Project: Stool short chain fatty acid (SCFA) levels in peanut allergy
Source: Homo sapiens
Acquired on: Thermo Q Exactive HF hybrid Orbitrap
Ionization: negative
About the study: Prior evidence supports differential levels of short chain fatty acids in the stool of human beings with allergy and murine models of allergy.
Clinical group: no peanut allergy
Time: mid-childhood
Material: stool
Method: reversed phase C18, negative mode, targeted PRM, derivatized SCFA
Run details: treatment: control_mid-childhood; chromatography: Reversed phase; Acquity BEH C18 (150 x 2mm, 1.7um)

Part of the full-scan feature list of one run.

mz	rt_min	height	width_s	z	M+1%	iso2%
428.9785	9.42	4.9e3	3	-	-	-
425.1619	9.42	4.8e3	3	-	-	-
435.0440	9.42	4.7e3	2	-	-	-
453.8556	9.42	3.8e3	3	-	-	-
476.0023	9.43	6.3e3	2	-	-	-
334.1410	9.43	4.2e3	2	-	-	-
467.0548	9.43	4.1e3	2	-	-	-
166.9259	9.43	4.0e3	7	-	-	-
332.0771	9.43	1.2e4	3	-	-	-
449.0158	9.43	1.0e4	3	-	-	-
466.9524	9.43	5.1e3	3	-	-	-
240.9108	9.43	4.8e3	10	-	-	-
245.2290	9.43	4.6e3	5	-	-	-
150.9459	9.43	4.2e3	9	-	-	-
257.8192	9.43	4.0e3	5	-	-	-
191.0708	9.43	4.0e3	3	-	-	-
205.8392	9.44	1.0e4	9	-	-	-
280.8984	9.45	1.1e4	10	-	-	-
221.9025	9.45	5.7e3	10	-	-	-
321.9426	9.45	5.2e3	10	-	-	-
437.8487	9.45	4.7e3	10	-	-	-
417.9252	9.45	4.4e3	7	-	-	-
399.9199	9.45	9.9e3	12	-	-	-
235.9906	9.45	9.9e3	5	-	-	-
163.8965	9.45	9.3e3	10	-	-	-
189.9205	9.45	8.8e3	11	-	-	-
417.1168	9.45	6.5e3	2	-	-	-
193.9261	9.45	6.1e3	10	-	-	-
311.8520	9.45	5.7e3	8	-	-	-
354.8960	9.45	4.1e3	6	-	-	-
228.9600	9.45	4.0e3	2	-	-	-
230.9087	9.45	3.8e3	3	-	-	-
240.9028	9.45	3.6e3	2	-	-	-
167.8359	9.46	1.2e4	10	-	-	-
277.8768	9.46	8.3e3	11	-	-	-
153.9323	9.46	6.8e3	12	-	-	-
207.8363	9.46	9.9e3	11	-	-	-
242.8747	9.46	6.4e3	10	-	-	-
383.2079	9.46	4.6e3	4	-	-	-
356.8879	9.46	3.8e3	2	-	-	-
157.8714	9.46	5.8e3	4	-	-	-
156.0657	9.46	5.2e3	9	-	-	-
261.8924	9.46	4.3e3	9	-	-	-
396.9897	9.47	1.1e4	3	-	-	-
282.9537	9.47	6.3e3	11	-	-	-
495.0886	9.48	1.4e4	3	-	-	-
363.0950	9.48	1.3e4	3	-	-	-
196.9213	9.48	1.0e4	12	-	-	-
490.0968	9.48	9.2e3	3	-	-	-
445.0216	9.48	4.9e3	1	-	-	-
261.8509	9.48	2.6e4	14	-	-	-
336.0759	9.48	1.5e4	3	-	-	-
459.1274	9.48	1.2e4	4	-	-	-
398.9875	9.48	1.0e4	3	-	-	-
463.0779	9.48	9.4e3	3	-	-	-
302.8991	9.48	9.3e3	12	-	-	-
436.0740	9.48	5.0e3	2	-	-	-
237.9075	9.48	4.2e3	7	-	-	-
492.8057	9.48	3.9e3	2	-	-	-
393.8497	9.48	3.8e3	2	-	-	-
152.9245	9.49	2.2e4	14	-	-	-
420.8414	9.49	1.4e4	11	-	-	-
415.1375	9.49	1.2e4	3	-	-	-
222.9154	9.49	4.4e3	11	-	-	-
198.0788	9.49	4.4e3	8	-	-	-
154.8976	9.49	4.2e3	10	-	-	-
371.1535	9.49	2.6e4	6	1	21	-
154.9227	9.49	1.1e4	12	-	-	-
227.1287	9.49	8.5e3	2	-	-	-
299.1491	9.49	6.1e3	8	-	-	-
245.0914	9.49	4.1e3	2	-	-	-
229.8741	9.50	9.6e3	11	-	-	-
265.8510	9.50	9.2e3	10	-	-	-
227.9814	9.50	6.0e3	3	-	-	-
323.9005	9.50	5.9e3	10	-	-	-
265.0307	9.50	5.8e3	5	-	-	-
379.8211	9.50	4.6e3	10	-	-	-
229.1442	9.50	4.3e3	3	-	-	-
246.8861	9.50	1.8e4	14	-	-	-
308.0889	9.50	1.6e4	3	-	-	-
330.8993	9.50	1.5e4	12	-	-	-
327.1637	9.50	1.0e4	4	-	-	-
365.1404	9.51	1.3e4	5	-	-	-
317.9513	9.51	1.0e4	11	-	-	-
226.9273	9.51	6.7e3	12	-	-	-
228.9599	9.51	5.7e3	2	-	-	-
226.9971	9.51	1.0e4	12	-	-	-
469.9132	9.52	1.2e4	2	-	-	-
274.0933	9.54	2.6e4	4	-	-	-
196.1165	9.54	2.2e4	4	-	-	-
442.0042	9.54	2.0e4	5	-	-	-
411.0311	9.54	1.8e4	2	-	-	-
434.0278	9.54	1.7e4	2	-	-	-
416.0283	9.54	1.3e4	2	-	-	-
382.0502	9.54	2.1e4	4	-	-	-
228.9634	9.54	2.1e4	2	-	-	-
152.0456	9.54	2.0e4	4	-	-	-
371.2017	9.55	2.4e4	4	-	-	-
339.0480	9.55	2.4e4	3	-	-	-
349.0487	9.55	2.3e4	4	-	-	-
380.0511	9.55	2.0e4	4	-	-	-
236.4754	9.55	1.9e4	4	-	-	-
478.2471	9.55	1.7e4	3	-	-	-
239.6317	9.56	1.9e4	4	-	-	-
154.9952	9.56	1.4e4	6	-	-	-
476.2344	9.57	2.4e4	3	-	-	-
237.1010	9.57	2.0e4	2	-	-	-
304.9138	9.57	1.9e4	7	-	-	-
363.9881	9.58	1.6e4	6	-	-	-
353.2358	9.58	1.7e4	1	-	-	-
329.2334	9.58	1.6e4	3	-	-	-
302.0525	9.58	1.1e4	1	-	-	-
173.1175	9.58	9.5e3	4	-	-	-
287.9056	9.58	9.1e3	4	-	-	-
230.7662	9.59	1.3e4	2	-	-	-
359.1537	9.60	1.6e4	4	-	-	-
160.8918	9.60	6.8e3	4	-	-	-
174.9964	9.60	6.6e3	5	-	-	-
489.8711	9.60	5.5e3	12	-	-	-
427.8585	9.60	5.3e3	14	-	-	-
185.0061	9.60	4.1e3	4	-	-	-
273.9235	9.61	4.8e3	47	-	-	-
302.1079	9.61	1.4e4	2	-	-	-
329.1265	9.61	9.5e3	3	-	-	-
157.8712	9.61	6.5e3	1	-	-	-
225.1493	9.61	5.1e3	6	-	-	-
181.0155	9.61	4.9e3	14	-	-	-
332.9321	9.62	4.1e3	3	-	-	-
432.8653	9.62	3.9e3	7	-	-	-
198.0788	9.62	4.7e3	18	-	-	-
417.9253	9.62	4.6e3	27	-	-	-
209.8333	9.62	4.2e3	2	-	-	-
308.1563	9.63	4.5e3	6	-	-	-
366.8748	9.63	3.8e3	3	-	-	-
227.1285	9.63	1.0e4	3	-	-	-
304.9176	9.63	6.8e3	4	-	-	-
309.8702	9.63	5.5e3	7	-	-	-
321.9427	9.63	5.3e3	37	-	-	-
314.8509	9.63	5.0e3	18	-	-	-
159.8930	9.63	4.4e3	39	-	-	-
323.9005	9.63	4.4e3	28	-	-	-
214.8790	9.63	4.2e3	2	-	-	-
199.0970	9.63	3.9e3	2	-	-	-
254.9208	9.64	5.8e3	5	-	-	-
228.9600	9.64	4.9e3	30	-	-	-
219.9309	9.64	3.9e3	2	-	-	-
379.9219	9.64	3.7e3	4	-	-	-
156.8940	9.64	3.6e3	4	-	-	-
157.8715	9.64	7.2e3	3	-	-	-
265.0307	9.64	4.3e3	3	-	-	-
248.8998	9.64	4.2e3	4	-	-	-
183.9125	9.64	3.9e3	3	-	-	-
341.1429	9.65	1.6e4	6	-	-	-
166.9259	9.65	3.8e3	12	-	-	-
239.0574	9.65	1.3e4	3	-	-	-
471.2190	9.65	6.3e3	3	-	-	-
241.1443	9.66	1.9e4	9	-	-	-
188.8870	9.66	3.9e3	10	-	-	-
291.8839	9.67	6.1e3	49	-	-	-
210.9832	9.67	4.4e3	29	-	-	-
183.0268	9.67	4.3e3	8	-	-	-
184.8951	9.67	3.9e3	3	-	-	-
171.9799	9.67	9.0e3	3	-	-	-
261.0993	9.67	6.0e3	3	-	-	-
150.9819	9.67	5.3e3	23	-	-	-
225.9154	9.67	4.9e3	32	-	-	-
322.8932	9.67	4.8e3	6	-	-	-
307.1050	9.67	4.4e3	2	-	-	-
222.9154	9.67	4.3e3	21	-	-	-
207.8773	9.67	4.2e3	17	-	-	-
235.8614	9.68	9.8e3	7	-	-	-
171.8311	9.68	5.1e3	6	-	-	-
187.9338	9.68	4.3e3	29	-	-	-
199.0970	9.68	4.2e3	6	-	-	-
154.8976	9.68	3.7e3	2	-	-	-
209.8334	9.68	3.6e3	5	-	-	-
196.9464	9.68	1.2e4	7	-	-	-
235.9922	9.68	5.4e3	1	-	-	-
200.9327	9.68	4.4e3	32	-	-	-
375.8442	9.68	4.0e3	3	-	-	-
321.9117	9.68	4.0e3	5	-	-	-
324.8589	9.68	4.8e3	44	-	-	-
180.0407	9.68	4.6e3	9	-	-	-
355.1587	9.70	1.3e4	15	1	27	-
437.2758	9.70	2.0e4	14	1	26	-
157.8715	9.70	5.9e3	6	-	-	-
394.1753	9.70	4.0e3	4	-	-	-
309.0996	9.71	5.3e3	3	-	-	-
181.0863	9.71	4.5e3	12	-	-	-
431.1324	9.71	8.0e3	3	-	-	-
445.8319	9.72	3.7e3	16	-	-	-
440.1327	9.72	1.2e4	3	1	29	-
336.1568	9.72	7.5e3	3	-	-	-
432.0855	9.72	5.8e3	5	-	-	-
476.1094	9.72	4.4e3	2	-	-	-
315.0738	9.73	1.1e4	3	-	-	-
241.9135	9.73	3.7e3	2	-	-	-
186.9137	9.73	3.9e3	19	-	-	-
319.8879	9.74	4.3e3	11	-	-	-
248.8998	9.74	3.7e3	6	-	-	-
